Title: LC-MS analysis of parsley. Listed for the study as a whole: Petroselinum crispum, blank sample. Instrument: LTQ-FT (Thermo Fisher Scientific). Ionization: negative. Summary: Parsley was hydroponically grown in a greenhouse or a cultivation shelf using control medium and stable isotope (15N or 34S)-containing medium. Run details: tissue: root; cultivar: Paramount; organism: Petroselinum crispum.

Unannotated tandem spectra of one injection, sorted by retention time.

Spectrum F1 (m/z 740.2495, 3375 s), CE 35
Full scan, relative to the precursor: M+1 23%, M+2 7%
data = [(254.1026, 4.1), (272.2450, 7.7), (306.0982, 7.9), (308.2106, 11.6), (321.0526, 2.6), (355.3721, 4.0), (467.1434, 2.8), (564.2903, 37.7), (566.2957, 9.5), (622.3685, 4.7), (660.2745, 4.2), (678.4426, 8.3), (680.2802, 100.0), (692.2982, 4.0), (696.3802, 4.1), (704.3115, 11.1), (710.2933, 3.2), (722.2703, 36.8)]

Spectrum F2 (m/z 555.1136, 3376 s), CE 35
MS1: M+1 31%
data = [(193.0835, 100.0), (214.2036, 3.1), (227.0044, 2.4), (229.1702, 10.2), (245.1846, 10.4), (273.0894, 3.5), (317.1506, 7.9), (361.0058, 33.5), (379.1601, 30.3), (469.2043, 2.9), (509.2103, 2.4), (511.2969, 2.0)]

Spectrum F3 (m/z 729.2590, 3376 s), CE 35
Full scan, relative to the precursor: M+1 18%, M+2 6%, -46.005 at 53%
data = [(261.1747, 29.7), (269.1766, 26.7), (277.0831, 25.9), (363.1979, 29.0), (475.2704, 26.5), (481.5278, 25.9), (505.4265, 32.5), (523.0751, 60.5), (545.1729, 80.0), (607.4706, 95.6), (657.2363, 56.4), (683.3773, 43.2), (684.6784, 71.9), (685.4226, 53.9), (699.2809, 80.1), (703.6622, 31.2), (710.4411, 43.5), (711.3295, 100.0)]

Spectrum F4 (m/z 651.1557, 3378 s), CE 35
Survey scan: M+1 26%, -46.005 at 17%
data = [(237.1003, 6.7), (267.1360, 2.1), (285.0070, 2.0), (299.1197, 14.2), (399.1881, 100.0), (431.2924, 19.2), (621.3088, 2.3)]

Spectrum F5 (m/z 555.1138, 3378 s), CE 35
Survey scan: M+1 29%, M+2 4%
data = [(193.0244, 100.0), (214.2224, 3.2), (229.0800, 8.5), (245.0625, 4.2), (273.1656, 3.4), (316.9918, 3.7), (360.9781, 29.6), (379.1652, 29.3)]

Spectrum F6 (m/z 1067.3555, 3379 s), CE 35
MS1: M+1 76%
data = [(535.2228, 2.3), (679.4464, 10.3), (691.3112, 4.9), (709.2115, 23.0), (887.4097, 4.4), (1037.3396, 100.0), (1049.3660, 23.4)]

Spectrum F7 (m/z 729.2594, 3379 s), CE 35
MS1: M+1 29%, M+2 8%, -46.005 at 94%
data = [(296.8261, 24.9), (311.3145, 26.3), (341.2599, 23.8), (399.2050, 38.8), (456.7999, 31.1), (503.2356, 35.1), (523.0969, 33.8), (545.4205, 41.2), (549.3746, 20.7), (552.2618, 30.1), (563.3240, 20.7), (589.0159, 21.2), (607.0879, 37.8), (609.1589, 32.6), (682.1670, 45.0), (684.3704, 52.9), (685.3162, 100.0), (711.4212, 64.6)]

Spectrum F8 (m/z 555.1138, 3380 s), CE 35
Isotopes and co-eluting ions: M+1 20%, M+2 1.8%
data = [(193.0036, 100.0), (214.1730, 2.9), (229.0778, 8.8), (245.1683, 10.5), (273.1025, 7.9), (361.0227, 36.2), (379.1016, 37.5)]

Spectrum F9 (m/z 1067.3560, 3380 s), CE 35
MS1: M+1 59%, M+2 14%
data = [(339.1860, 2.5), (535.2908, 2.6), (679.3890, 12.4), (691.3544, 4.6), (709.3430, 17.2), (887.4089, 4.4), (1037.3881, 100.0), (1049.4258, 22.9)]

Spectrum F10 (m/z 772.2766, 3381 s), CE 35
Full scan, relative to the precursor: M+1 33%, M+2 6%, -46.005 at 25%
data = [(308.1863, 80.8), (431.3176, 6.9), (499.3378, 11.8), (564.2718, 7.5), (587.1409, 10.4), (588.3196, 38.6), (596.2243, 17.3), (634.4835, 7.4), (678.3393, 9.9), (680.2347, 25.1), (696.3575, 11.8), (710.2588, 7.9), (722.2820, 33.6), (724.3809, 7.1), (728.3000, 11.2), (736.2856, 38.1), (740.3090, 100.0), (754.2464, 42.2)]

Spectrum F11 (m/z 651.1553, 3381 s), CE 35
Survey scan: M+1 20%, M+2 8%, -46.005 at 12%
data = [(236.9968, 3.7), (267.1175, 2.6), (285.1641, 3.1), (299.1233, 12.8), (300.1147, 3.7), (387.4257, 2.0), (399.1539, 100.0), (400.1662, 64.6), (431.2224, 21.7), (432.3177, 7.4), (554.1523, 2.3)]

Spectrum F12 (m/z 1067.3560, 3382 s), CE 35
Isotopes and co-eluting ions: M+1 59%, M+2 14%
data = [(679.2915, 7.0), (680.2709, 11.5), (692.3942, 4.6), (709.3473, 11.1), (710.2901, 16.7), (818.2419, 2.3), (858.4247, 3.8), (888.4742, 3.6), (1008.3248, 3.7), (1037.5597, 36.4), (1038.3860, 100.0), (1049.2656, 3.2), (1050.4297, 29.6)]

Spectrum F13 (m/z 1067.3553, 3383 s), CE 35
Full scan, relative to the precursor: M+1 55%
data = [(647.2885, 3.4), (679.2778, 17.4), (691.4213, 4.0), (709.2230, 21.0), (887.2554, 2.4), (1007.2262, 5.1), (1037.3511, 100.0), (1049.3235, 21.2)]

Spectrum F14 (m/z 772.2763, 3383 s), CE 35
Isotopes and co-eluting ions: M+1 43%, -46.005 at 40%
data = [(272.1276, 10.7), (308.1824, 62.4), (431.2129, 11.6), (463.2724, 5.6), (587.4398, 12.3), (588.3242, 10.6), (596.2784, 12.9), (680.1525, 12.7), (696.0918, 9.1), (704.3071, 9.4), (710.4108, 14.4), (722.2704, 27.3), (727.5842, 10.1), (728.4551, 5.0), (736.2973, 14.2), (740.1650, 100.0), (753.6040, 10.2), (754.3164, 22.0)]

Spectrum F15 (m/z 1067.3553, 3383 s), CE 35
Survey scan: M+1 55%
data = [(548.2417, 2.5), (648.4139, 2.6), (679.2730, 13.1), (680.4149, 7.9), (691.2399, 4.1), (692.3663, 2.8), (709.2152, 12.4), (710.3862, 10.4), (858.3834, 2.5), (887.2603, 4.0), (888.2345, 2.9), (1008.6650, 2.5), (1037.3611, 29.2), (1038.3689, 100.0), (1049.4016, 7.4), (1050.5508, 24.0)]

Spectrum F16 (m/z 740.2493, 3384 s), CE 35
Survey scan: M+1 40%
data = [(308.2322, 35.7), (415.2298, 10.7), (519.7166, 14.6), (545.2987, 100.0), (563.2715, 48.2), (565.2479, 23.3), (567.1678, 9.1), (579.3036, 9.0), (587.3055, 11.3), (632.3035, 12.1), (655.5353, 12.6), (661.3300, 15.9), (679.3017, 22.8), (681.1821, 20.4), (693.6949, 14.0), (697.2712, 48.4), (705.3450, 21.4), (723.3620, 97.8)]

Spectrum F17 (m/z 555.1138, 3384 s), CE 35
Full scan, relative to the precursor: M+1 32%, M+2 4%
data = [(193.0650, 100.0), (194.0896, 75.3), (229.1767, 15.3), (230.1536, 5.5), (245.0977, 13.6), (246.2040, 8.3), (273.0837, 5.2), (336.1921, 5.0), (361.0341, 20.8), (361.9091, 21.7), (379.1487, 27.7), (380.1220, 51.0), (443.4225, 5.1), (470.5459, 8.6), (494.4799, 5.2), (510.4023, 5.9), (511.9025, 6.6), (538.1784, 5.4)]

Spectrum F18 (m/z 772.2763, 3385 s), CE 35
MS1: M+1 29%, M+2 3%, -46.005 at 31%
data = [(254.2034, 6.7), (272.1421, 6.4), (308.1698, 100.0), (431.2821, 12.6), (463.1371, 6.3), (499.2499, 8.0), (588.2567, 17.8), (596.2694, 12.3), (678.3879, 8.1), (680.2313, 24.5), (696.3109, 11.2), (710.2828, 17.3), (722.2958, 25.2), (727.5790, 7.2), (736.3698, 20.1), (739.6743, 15.7), (740.3167, 96.5), (754.2260, 32.2)]

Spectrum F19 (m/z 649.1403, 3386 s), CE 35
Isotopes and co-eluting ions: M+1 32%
data = [(247.2482, 3.1), (333.1351, 2.9), (354.4091, 3.7), (375.0342, 3.5), (418.3272, 2.9), (437.5206, 3.6), (463.5349, 3.7), (473.3575, 3.5), (502.9606, 2.9), (535.2026, 5.6), (540.3018, 2.9), (545.0136, 3.2), (580.2849, 3.1), (603.5005, 6.2), (605.2320, 100.0), (613.2216, 3.1), (631.3257, 7.4), (639.5499, 3.1)]

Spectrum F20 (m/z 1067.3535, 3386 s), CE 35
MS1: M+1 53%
data = [(679.3508, 6.9), (680.2859, 6.8), (691.3780, 3.3), (709.4152, 14.8), (710.3773, 10.2), (887.0481, 2.1), (888.5233, 2.2), (1008.3877, 2.7), (1020.1930, 2.2), (1037.4110, 29.5), (1038.4084, 100.0), (1049.3899, 9.4), (1050.4429, 15.6)]

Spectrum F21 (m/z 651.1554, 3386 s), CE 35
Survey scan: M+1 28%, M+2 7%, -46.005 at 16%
data = [(237.0583, 4.7), (267.0415, 4.2), (272.1900, 2.7), (285.1515, 4.3), (299.3562, 9.3), (300.1339, 5.9), (328.3057, 2.3), (355.8044, 3.7), (399.1868, 100.0), (400.1979, 93.1), (431.1974, 24.0), (432.1561, 14.1), (475.5163, 2.2), (476.2330, 7.1), (570.8132, 3.2), (608.4250, 5.4), (619.4551, 2.7), (621.8686, 4.9)]

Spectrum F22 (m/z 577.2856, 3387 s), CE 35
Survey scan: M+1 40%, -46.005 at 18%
data = [(223.0485, 3.5), (243.0267, 3.7), (309.1238, 7.0), (338.8516, 3.4), (373.3572, 10.0), (401.2863, 3.6), (437.2368, 7.2), (447.8558, 11.5), (455.3510, 8.5), (483.3136, 3.9), (484.3192, 13.0), (497.4883, 4.6), (515.2744, 17.2), (517.3388, 6.7), (531.3378, 100.0), (541.4152, 10.7), (559.3781, 12.5), (563.9815, 5.5)]

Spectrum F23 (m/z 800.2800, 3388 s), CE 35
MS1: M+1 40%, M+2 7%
data = [(254.2036, 5.8), (290.1285, 5.7), (308.1720, 7.9), (323.2347, 8.8), (377.1649, 32.3), (408.2639, 6.0), (452.3033, 14.2), (462.1475, 6.0), (470.1904, 14.5), (488.2700, 37.2), (506.1852, 100.0), (524.1891, 6.0), (542.2106, 19.1), (671.4266, 16.1), (746.3913, 15.7), (764.3728, 18.5), (781.5256, 18.8), (782.3686, 45.2)]

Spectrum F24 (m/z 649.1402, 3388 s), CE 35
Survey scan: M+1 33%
data = [(272.2665, 3.6), (313.2352, 8.4), (399.4352, 2.4), (444.2637, 3.5), (485.3989, 2.0), (520.3480, 6.2), (546.1781, 2.6), (551.0737, 2.2), (572.4656, 4.2), (586.5992, 2.7), (589.5182, 2.4), (603.0893, 5.0), (605.2764, 100.0), (608.8143, 3.5), (615.4781, 2.1), (631.2737, 3.0)]

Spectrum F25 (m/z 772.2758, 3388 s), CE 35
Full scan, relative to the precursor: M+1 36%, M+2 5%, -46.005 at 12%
data = [(272.0456, 11.7), (290.0755, 6.5), (308.1134, 100.0), (309.1475, 38.8), (432.2552, 8.3), (463.5426, 7.2), (663.1625, 7.7), (679.1769, 7.9), (680.9880, 21.8), (697.5413, 8.0), (705.4245, 14.0), (711.4627, 9.2), (723.2299, 48.3), (729.1783, 13.0), (740.2612, 18.7), (741.2582, 87.5), (751.2246, 6.6), (754.8941, 25.1)]

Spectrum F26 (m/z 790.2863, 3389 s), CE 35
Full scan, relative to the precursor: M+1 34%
data = [(254.1870, 12.8), (305.9955, 28.9), (308.0808, 62.5), (326.8989, 10.9), (502.5383, 16.7), (582.1591, 84.9), (614.2950, 79.4), (640.4681, 10.9), (654.2767, 12.1), (700.2785, 12.5), (704.5067, 14.7), (740.4739, 17.0), (741.1475, 10.5), (746.3881, 52.5), (754.3928, 43.6), (758.0369, 37.6), (771.1171, 30.1), (772.2283, 100.0)]

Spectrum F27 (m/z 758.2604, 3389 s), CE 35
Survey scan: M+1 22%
data = [(272.0346, 5.4), (306.0488, 8.1), (308.1945, 3.2), (451.2788, 4.2), (467.4880, 2.6), (484.3915, 2.7), (500.3536, 2.6), (564.1010, 8.6), (582.2700, 100.0), (584.4235, 4.3), (628.8588, 3.4), (680.4553, 2.9), (696.1985, 4.0), (710.2228, 4.5), (714.0794, 16.1), (722.3492, 31.9), (740.2399, 64.8), (743.4531, 2.9)]

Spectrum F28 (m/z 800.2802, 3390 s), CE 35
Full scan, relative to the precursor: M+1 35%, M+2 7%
data = [(254.1903, 6.1), (290.1558, 6.4), (308.0191, 5.5), (323.1554, 10.2), (377.1254, 33.3), (408.2561, 6.0), (452.2259, 12.5), (462.1927, 5.5), (470.1832, 13.9), (488.2626, 44.1), (506.1912, 100.0), (524.2291, 5.3), (542.2524, 18.6), (671.3563, 12.8), (746.3347, 14.6), (764.3096, 20.2), (781.6447, 10.7), (782.4291, 46.3)]

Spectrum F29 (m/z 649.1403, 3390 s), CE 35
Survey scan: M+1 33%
data = [(279.3191, 4.1), (313.2681, 8.8), (315.3235, 2.7), (353.2301, 2.5), (361.0632, 2.7), (417.1219, 2.8), (516.9925, 2.6), (519.8178, 3.8), (545.2625, 8.7), (546.4593, 4.3), (547.4874, 9.4), (602.2018, 4.4), (603.5125, 4.3), (605.3061, 100.0), (606.4669, 3.6), (607.2915, 3.3), (631.2805, 3.7), (640.2582, 4.7)]

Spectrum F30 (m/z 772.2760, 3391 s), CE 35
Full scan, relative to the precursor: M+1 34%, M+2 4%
data = [(272.2113, 5.6), (290.0808, 5.3), (308.0687, 85.6), (309.2278, 31.8), (431.1956, 7.3), (432.0844, 11.1), (589.3166, 6.7), (596.9301, 7.1), (655.4089, 5.5), (681.3677, 22.8), (697.1684, 15.9), (705.3458, 9.3), (722.3154, 4.7), (723.3805, 28.0), (729.3603, 7.7), (741.1331, 100.0), (741.7728, 4.7), (755.2446, 9.8)]

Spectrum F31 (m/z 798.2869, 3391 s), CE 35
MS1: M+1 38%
data = [(323.3356, 14.2), (375.2632, 19.1), (377.1501, 33.5), (452.1600, 22.8), (470.2088, 24.8), (486.2183, 23.1), (488.2617, 43.6), (504.2746, 77.8), (506.2668, 87.9), (522.2463, 23.9), (540.2562, 26.9), (669.4161, 20.2), (744.3301, 13.3), (753.3696, 62.0), (754.4424, 22.1), (762.2013, 12.4), (764.4726, 19.4), (780.1791, 100.0)]

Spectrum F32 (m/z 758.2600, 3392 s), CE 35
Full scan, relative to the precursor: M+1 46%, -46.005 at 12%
data = [(285.0252, 2.4), (306.0327, 9.0), (307.9919, 3.9), (417.2675, 2.2), (451.2510, 2.6), (502.3979, 3.2), (564.2188, 3.6), (582.3163, 100.0), (696.1798, 10.6), (710.1542, 4.0), (714.2902, 8.3), (722.3800, 28.6), (740.1281, 64.8)]

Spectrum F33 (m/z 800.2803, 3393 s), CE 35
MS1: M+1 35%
data = [(254.0574, 7.5), (308.0630, 6.3), (323.2809, 7.3), (377.1539, 35.1), (408.2685, 5.0), (434.2261, 5.5), (444.1893, 6.4), (452.2373, 14.1), (470.2927, 14.8), (488.2766, 32.8), (506.1766, 100.0), (524.3005, 7.5), (542.1902, 19.9), (671.2755, 10.5), (746.3240, 19.5), (764.2898, 21.5), (781.4534, 7.6), (782.4039, 37.8)]

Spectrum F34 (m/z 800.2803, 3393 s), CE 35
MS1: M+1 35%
data = [(289.9915, 7.9), (323.1093, 9.4), (377.1198, 31.4), (452.2977, 13.7), (470.2284, 13.7), (488.2000, 40.0), (489.1782, 11.5), (506.1866, 100.0), (507.2869, 30.9), (542.1263, 27.3), (543.3197, 7.6), (671.2772, 9.2), (746.3207, 13.1), (747.2538, 8.6), (764.3061, 15.4), (765.3632, 9.6), (782.2853, 33.2), (783.3455, 25.8)]

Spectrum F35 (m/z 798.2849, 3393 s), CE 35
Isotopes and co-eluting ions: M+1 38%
data = [(323.1061, 14.4), (375.1887, 28.7), (377.2362, 32.4), (452.1942, 22.1), (470.2073, 22.7), (486.2812, 42.4), (488.2115, 50.6), (504.2327, 85.3), (506.2424, 100.0), (540.3265, 37.2), (669.3394, 19.9), (744.3136, 15.5), (753.3857, 41.6), (754.3342, 15.0), (762.4089, 21.8), (764.4301, 17.9), (779.5689, 17.7), (780.4257, 78.4)]

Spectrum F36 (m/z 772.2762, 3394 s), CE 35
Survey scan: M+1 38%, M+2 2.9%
data = [(272.1641, 12.1), (308.0939, 100.0), (309.1644, 33.0), (500.3641, 7.7), (673.2764, 7.5), (679.1086, 7.4), (680.2342, 7.3), (681.2085, 18.8), (697.2673, 10.5), (705.3894, 13.0), (722.3111, 9.5), (723.3577, 40.8), (728.6568, 7.5), (729.4574, 11.1), (737.4199, 15.1), (740.7488, 55.3), (741.3819, 74.1), (755.0972, 35.8)]

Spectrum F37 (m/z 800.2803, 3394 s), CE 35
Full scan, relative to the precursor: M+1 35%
data = [(377.0991, 28.1), (378.1442, 32.5), (379.2329, 15.1), (488.2955, 25.9), (489.2436, 36.7), (490.1898, 24.2), (506.2335, 93.3), (507.2473, 100.0), (508.2219, 75.0), (542.1974, 32.5), (543.2244, 18.8), (673.2880, 14.2), (747.4376, 16.8), (748.3616, 21.1), (765.2936, 21.8), (766.3939, 34.5), (783.3757, 43.2), (784.3269, 87.0)]

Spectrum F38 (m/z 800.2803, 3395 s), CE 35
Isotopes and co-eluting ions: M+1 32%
data = [(323.1453, 6.1), (377.1754, 35.1), (378.2222, 5.8), (419.1512, 6.1), (444.1230, 6.7), (452.2126, 10.6), (470.2313, 13.9), (488.1675, 33.5), (489.2950, 8.9), (506.1995, 100.0), (507.2361, 21.1), (542.2111, 21.9), (671.3282, 11.5), (746.3143, 10.0), (747.4182, 8.4), (764.2891, 16.2), (782.3406, 44.2), (783.3771, 17.9)]

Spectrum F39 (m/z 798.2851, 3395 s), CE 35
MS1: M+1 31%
data = [(323.2131, 20.1), (375.1558, 29.3), (377.2129, 31.7), (408.3062, 11.6), (452.2545, 24.7), (470.3013, 20.4), (486.2626, 35.3), (488.3088, 32.3), (504.2189, 100.0), (505.7039, 13.9), (506.3480, 75.0), (540.2697, 29.2), (669.2706, 25.5), (746.4216, 12.1), (753.4052, 12.0), (762.3507, 26.1), (764.4528, 13.1), (780.3018, 68.2)]

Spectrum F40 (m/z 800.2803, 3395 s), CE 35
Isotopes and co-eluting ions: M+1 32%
data = [(290.1859, 14.5), (377.1946, 29.4), (378.2324, 24.0), (379.2061, 23.2), (470.2193, 13.5), (488.1545, 25.0), (489.2203, 36.9), (490.1938, 29.6), (506.2328, 49.5), (507.2176, 100.0), (508.3127, 94.8), (542.1382, 23.5), (543.2224, 20.5), (544.2499, 23.0), (673.4246, 25.0), (748.3875, 27.5), (766.3777, 44.7), (784.2974, 98.9)]

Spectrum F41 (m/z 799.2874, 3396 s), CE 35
data = [(323.1909, 16.7), (375.2108, 38.7), (377.1749, 25.3), (452.1494, 24.3), (470.3005, 17.9), (486.2600, 33.4), (488.2676, 29.7), (504.2684, 100.0), (505.4943, 30.0), (506.2248, 83.1), (507.2166, 15.2), (540.2725, 41.7), (669.3384, 22.8), (744.3244, 17.1), (762.2720, 20.0), (764.3306, 17.2), (780.3255, 67.9), (781.4224, 32.6)]

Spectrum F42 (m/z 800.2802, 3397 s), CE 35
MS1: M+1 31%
data = [(290.1378, 7.8), (308.1038, 10.3), (323.1932, 8.2), (377.1544, 26.5), (452.3056, 12.1), (470.2739, 12.3), (488.2284, 38.1), (489.2538, 10.3), (506.2225, 100.0), (507.2258, 26.0), (542.1246, 24.7), (671.2501, 10.6), (746.3375, 11.2), (747.3123, 7.9), (764.3495, 12.8), (765.4688, 8.7), (782.3038, 31.4), (783.2918, 28.1)]

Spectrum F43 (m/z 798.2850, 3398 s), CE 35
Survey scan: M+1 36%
data = [(254.2083, 17.0), (323.1859, 17.6), (341.1728, 10.8), (375.1704, 41.2), (377.1556, 40.9), (452.1929, 25.6), (470.2072, 24.4), (486.2708, 40.1), (488.2439, 34.1), (504.2030, 97.1), (506.3646, 84.7), (540.2931, 41.3), (669.2519, 22.8), (744.2148, 10.9), (746.2681, 17.6), (762.2370, 16.0), (764.4197, 22.8), (780.3770, 100.0)]

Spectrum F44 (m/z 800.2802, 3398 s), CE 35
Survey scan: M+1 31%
data = [(377.2053, 41.9), (378.1720, 37.1), (472.2761, 14.8), (488.1370, 28.0), (489.2559, 43.6), (490.2245, 28.3), (506.3207, 77.4), (507.2538, 98.0), (508.3090, 82.1), (542.2833, 26.3), (543.3062, 27.8), (673.2403, 15.4), (747.4769, 18.9), (748.4207, 29.1), (765.3246, 16.1), (766.4067, 30.5), (783.3206, 46.8), (784.3333, 100.0)]

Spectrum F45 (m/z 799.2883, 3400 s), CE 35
data = [(254.0569, 13.2), (375.2564, 31.1), (377.1970, 27.7), (452.1951, 19.4), (470.2161, 20.6), (486.2153, 36.4), (488.2482, 33.3), (504.2520, 95.6), (505.2807, 18.1), (506.2408, 100.0), (507.3351, 14.2), (540.2271, 43.5), (669.2790, 22.7), (744.3079, 12.6), (762.3791, 18.8), (764.3648, 20.8), (780.2920, 79.5), (781.4253, 31.1)]

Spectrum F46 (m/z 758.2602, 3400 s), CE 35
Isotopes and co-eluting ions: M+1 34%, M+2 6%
data = [(272.2158, 8.7), (306.0941, 8.1), (308.1284, 10.7), (451.3107, 12.2), (485.1657, 2.3), (580.2532, 2.1), (582.2639, 100.0), (588.1918, 2.6), (696.3304, 4.0), (710.2988, 7.2), (714.2318, 2.3), (722.2628, 36.3), (739.4506, 6.6), (740.2169, 82.9)]

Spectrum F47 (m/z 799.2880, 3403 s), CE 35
data = [(323.2296, 14.0), (375.1639, 31.5), (377.1772, 27.2), (452.1803, 22.5), (470.2659, 18.7), (486.1888, 36.9), (488.2456, 37.5), (504.2827, 100.0), (505.4205, 33.1), (506.2807, 85.8), (507.2352, 18.8), (540.1796, 53.9), (669.3496, 26.3), (744.3741, 15.2), (762.2917, 17.2), (764.4370, 15.4), (780.2922, 88.2), (781.4024, 42.0)]

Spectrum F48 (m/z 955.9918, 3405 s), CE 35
data = [(523.4741, 9.3), (569.5257, 3.6), (613.5319, 9.0), (731.5476, 5.4), (775.4922, 2.0), (793.5248, 100.0), (794.5547, 12.5), (835.5533, 2.1)]

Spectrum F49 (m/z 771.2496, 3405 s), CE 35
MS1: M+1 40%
data = [(269.0482, 33.1), (501.4182, 3.8), (545.2541, 100.0), (563.2892, 4.4)]

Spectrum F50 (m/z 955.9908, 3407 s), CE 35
data = [(523.4489, 8.8), (569.5187, 3.6), (613.5536, 10.2), (731.5765, 5.2), (775.5916, 2.4), (793.5219, 100.0), (794.4924, 13.5), (835.4949, 3.0)]

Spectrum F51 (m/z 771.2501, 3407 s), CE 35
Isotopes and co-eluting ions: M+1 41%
data = [(269.1207, 33.0), (501.3054, 4.4), (545.2200, 100.0), (563.2956, 3.8), (753.3088, 2.6)]

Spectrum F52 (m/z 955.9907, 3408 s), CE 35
data = [(523.5313, 10.8), (569.5859, 3.2), (613.6021, 9.6), (731.5699, 5.4), (775.5491, 2.7), (793.5229, 100.0), (794.4989, 15.8), (835.5094, 3.1)]

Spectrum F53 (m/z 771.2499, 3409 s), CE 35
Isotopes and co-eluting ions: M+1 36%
data = [(269.0587, 33.9), (501.2448, 4.6), (545.2767, 100.0), (563.2594, 4.6), (651.3109, 2.0)]

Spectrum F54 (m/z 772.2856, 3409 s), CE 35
data = [(269.0397, 49.1), (270.1487, 16.9), (308.2070, 15.4), (431.2113, 5.3), (501.2767, 6.4), (502.2465, 3.6), (545.2242, 100.0), (546.3105, 92.0), (563.1833, 6.4), (564.2087, 4.0), (596.3867, 4.9), (680.2900, 3.6), (696.2133, 3.8), (722.2108, 9.5), (728.2603, 5.2), (736.3257, 8.0), (740.1985, 26.5), (754.3689, 9.8)]

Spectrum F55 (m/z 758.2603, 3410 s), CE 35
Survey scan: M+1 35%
data = [(254.0871, 2.9), (272.2715, 3.4), (306.1500, 4.8), (307.1723, 3.1), (308.1307, 9.2), (403.2523, 5.6), (405.1810, 16.6), (452.3026, 12.3), (483.0842, 4.0), (563.2089, 6.7), (582.3530, 25.2), (583.2337, 80.1), (696.9517, 4.6), (711.4934, 5.1), (715.2907, 10.8), (723.2604, 45.3), (740.5853, 6.3), (741.3093, 100.0)]

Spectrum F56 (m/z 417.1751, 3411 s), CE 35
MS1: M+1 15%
data = [(137.9258, 43.3), (138.9170, 79.8), (148.9220, 17.8), (169.1069, 11.9), (211.0713, 14.5), (217.1086, 52.9), (219.2164, 78.7), (221.1212, 68.8), (253.1140, 52.4), (257.1883, 72.1), (259.1498, 29.8), (261.2939, 91.0), (271.0930, 33.3), (279.0657, 15.2), (293.1668, 100.0), (311.2037, 59.8), (371.1990, 12.3), (399.1721, 42.9)]

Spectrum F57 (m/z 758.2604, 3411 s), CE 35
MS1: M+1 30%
data = [(272.2468, 5.8), (306.2046, 5.3), (308.1521, 6.2), (309.1887, 3.7), (405.1796, 20.4), (449.2194, 5.9), (451.3223, 9.2), (452.1635, 13.2), (563.2112, 9.2), (582.1371, 27.9), (583.2885, 95.5), (697.2308, 8.8), (711.2833, 9.2), (714.8338, 4.2), (715.5069, 16.9), (723.1628, 47.4), (740.7147, 39.9), (741.3347, 100.0)]

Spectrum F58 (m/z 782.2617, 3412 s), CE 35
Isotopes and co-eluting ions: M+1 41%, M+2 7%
data = [(506.4020, 2.1), (508.1751, 14.8), (605.7037, 5.6), (606.3354, 100.0), (626.6983, 2.1), (628.3076, 2.3), (722.2668, 4.7), (738.3700, 4.5), (746.2072, 3.2), (764.2145, 12.1), (766.9898, 3.2)]

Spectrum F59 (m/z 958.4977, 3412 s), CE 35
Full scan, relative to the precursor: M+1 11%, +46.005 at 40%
data = [(523.4059, 3.4), (524.5998, 10.6), (525.5117, 8.8), (526.6681, 4.3), (571.6951, 3.8), (613.5870, 4.8), (614.5539, 10.0), (615.5524, 7.2), (616.6212, 3.5), (732.5303, 3.1), (733.6990, 6.2), (734.6758, 8.0), (778.5059, 3.5), (793.4649, 9.0), (794.5676, 40.0), (795.5272, 100.0), (796.6193, 89.7), (838.6802, 6.2)]

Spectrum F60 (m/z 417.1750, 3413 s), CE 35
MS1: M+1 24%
data = [(137.8595, 33.3), (138.9951, 100.0), (149.0038, 19.3), (169.1635, 7.1), (211.2265, 11.3), (217.1770, 47.7), (219.2117, 69.2), (221.1526, 53.9), (253.1248, 46.3), (257.2269, 61.7), (259.2398, 16.5), (261.2776, 79.6), (271.0736, 29.0), (275.1932, 7.9), (279.2372, 10.3), (293.2425, 89.8), (311.2004, 49.3), (399.2713, 37.7)]
